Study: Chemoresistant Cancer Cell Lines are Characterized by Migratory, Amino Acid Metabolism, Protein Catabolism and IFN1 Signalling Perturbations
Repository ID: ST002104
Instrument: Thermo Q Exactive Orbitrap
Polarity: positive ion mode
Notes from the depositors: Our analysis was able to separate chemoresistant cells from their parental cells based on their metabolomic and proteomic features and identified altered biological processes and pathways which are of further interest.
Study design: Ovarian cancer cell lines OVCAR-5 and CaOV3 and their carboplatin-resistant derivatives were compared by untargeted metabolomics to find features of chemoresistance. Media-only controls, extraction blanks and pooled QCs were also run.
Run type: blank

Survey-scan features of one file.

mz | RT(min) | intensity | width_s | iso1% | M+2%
326.8282 | 18.29 | 1.4e5 | 6 | - | -
146.9961 | 18.30 | 5.0e5 | 15 | - | -
145.0083 | 18.30 | 4.1e5 | 11 | - | -
147.1687 | 18.30 | 3.3e5 | 15 | - | -
375.2397 | 18.32 | 2.1e5 | 5 | - | -
146.9341 | 18.33 | 4.2e5 | 57 | - | -
113.0709 | 18.33 | 4.2e5 | 15 | - | -
94.9329 | 18.33 | 4.0e5 | 10 | - | -
250.8430 | 18.33 | 3.9e5 | 10 | - | -
90.0550 | 18.33 | 3.8e5 | 30 | - | -
332.1622 | 18.35 | 4.3e5 | 21 | - | -
176.8912 | 18.35 | 4.3e5 | 5 | - | -
300.8117 | 18.36 | 8.1e5 | 33 | - | -
412.1921 | 18.38 | 5.1e5 | 51 | - | -
147.0003 | 18.38 | 4.9e5 | 5 | - | -
122.9803 | 18.38 | 3.1e5 | 7 | - | -
260.8575 | 18.39 | 1.2e6 | 51 | - | -
146.9682 | 18.39 | 1.0e6 | 101 | - | -
522.7708 | 18.39 | 8.4e5 | 50 | - | -
560.7261 | 18.39 | 4.5e5 | 33 | - | -
300.2035 | 18.39 | 3.2e5 | 8 | - | -
192.8643 | 18.39 | 3.1e5 | 11 | - | -
842.6097 | 18.41 | 3.8e5 | 5 | - | -
439.7915 | 18.41 | 3.0e5 | 14 | - | -
622.7262 | 18.42 | 1.2e6 | 38 | - | -
460.7701 | 18.42 | 9.9e5 | 41 | - | -
218.8661 | 18.42 | 6.8e5 | 32 | - | -
524.7702 | 18.42 | 3.0e5 | 18 | - | -
276.8087 | 18.42 | 2.7e5 | 11 | - | -
94.9321 | 18.44 | 5.3e5 | 45 | - | -
160.9083 | 18.44 | 3.5e5 | 23 | - | -
232.1905 | 18.44 | 2.8e5 | 8 | - | -
274.8100 | 18.44 | 2.3e5 | 6 | - | -
145.0040 | 18.45 | 1.2e6 | 9 | - | -
146.9629 | 18.45 | 7.2e5 | 36 | - | -
176.8961 | 18.45 | 3.3e5 | 6 | - | -
279.1594 | 18.45 | 2.0e5 | 5 | - | -
472.3216 | 18.47 | 9.2e5 | 14 | 36 | -
243.9806 | 18.47 | 9.0e5 | 46 | - | -
176.8632 | 18.47 | 5.6e5 | 22 | - | -
250.8429 | 18.47 | 4.3e5 | 10 | - | -
235.8884 | 18.47 | 4.1e5 | 16 | - | -
436.7255 | 18.47 | 4.1e5 | 29 | - | -
493.3003 | 18.48 | 9.0e5 | 44 | - | -
878.5660 | 18.48 | 7.8e5 | 17 | - | -
938.5667 | 18.48 | 7.2e5 | 26 | - | -
103.9515 | 18.48 | 2.6e5 | 25 | - | -
776.6119 | 18.50 | 1.1e6 | 28 | - | -
378.2148 | 18.50 | 9.2e5 | 26 | - | -
170.9205 | 18.50 | 6.9e5 | 27 | - | -
318.7838 | 18.50 | 5.8e5 | 25 | - | -
978.5202 | 18.50 | 4.7e5 | 24 | - | -
822.6379 | 18.50 | 4.3e5 | 47 | - | -
178.8665 | 18.50 | 4.1e5 | 46 | - | -
236.8378 | 18.50 | 3.7e5 | 25 | - | -
942.5654 | 18.50 | 3.1e5 | 8 | - | -
133.1051 | 18.50 | 2.7e5 | 16 | - | -
660.6815 | 18.51 | 6.0e5 | 35 | - | -
398.7698 | 18.51 | 5.2e5 | 25 | - | -
760.6365 | 18.51 | 4.3e5 | 36 | - | -
452.6991 | 18.53 | 8.6e5 | 29 | - | -
354.7798 | 18.53 | 7.6e5 | 36 | - | -
266.1349 | 18.53 | 6.0e5 | 17 | - | -
542.7424 | 18.53 | 4.4e5 | 25 | - | -
524.7700 | 18.53 | 3.7e5 | 8 | - | -
342.8283 | 18.53 | 3.4e5 | 17 | - | -
714.6138 | 18.53 | 3.1e5 | 5 | - | -
416.7418 | 18.54 | 9.8e5 | 28 | - | -
940.5643 | 18.54 | 5.8e5 | 22 | - | -
480.7418 | 18.54 | 3.9e5 | 30 | - | -
816.5660 | 18.54 | 3.9e5 | 9 | - | -
103.1231 | 18.54 | 3.1e5 | 14 | - | -
780.6078 | 18.54 | 3.0e5 | 8 | - | -
422.8142 | 18.56 | 7.3e5 | 44 | - | -
356.2793 | 18.56 | 6.6e5 | 37 | 37 | -
514.7002 | 18.56 | 6.3e5 | 34 | - | -
274.8102 | 18.56 | 3.0e5 | 8 | - | -
168.9225 | 18.57 | 1.1e6 | 41 | - | -
642.6973 | 18.57 | 7.2e5 | 32 | - | -
614.6563 | 18.57 | 5.1e5 | 20 | - | -
250.1186 | 18.57 | 4.0e5 | 27 | - | -
178.8652 | 18.57 | 3.5e5 | 22 | - | -
516.6985 | 18.57 | 3.2e5 | 21 | - | -
113.0709 | 18.57 | 3.0e5 | 18 | - | -
876.5666 | 18.59 | 8.3e5 | 27 | - | -
147.0290 | 18.59 | 3.6e5 | 32 | - | -
539.7481 | 18.59 | 3.3e5 | 18 | - | -
662.6812 | 18.59 | 3.2e5 | 15 | - | -
140.9176 | 18.60 | 7.4e5 | 51 | - | -
454.6977 | 18.60 | 5.0e5 | 28 | - | -
240.8738 | 18.60 | 4.4e5 | 34 | - | -
976.5217 | 18.60 | 4.3e5 | 34 | - | -
279.1590 | 18.60 | 3.2e5 | 12 | - | -
1140.4742 | 18.60 | 3.2e5 | 7 | - | -
339.8352 | 18.62 | 4.8e5 | 25 | - | -
742.6532 | 18.62 | 4.7e5 | 38 | - | -
133.9598 | 18.62 | 1.8e5 | 7 | - | -
624.7245 | 18.63 | 5.8e5 | 53 | - | -
462.7686 | 18.63 | 4.6e5 | 29 | - | -
104.9590 | 18.63 | 4.6e5 | 22 | - | -
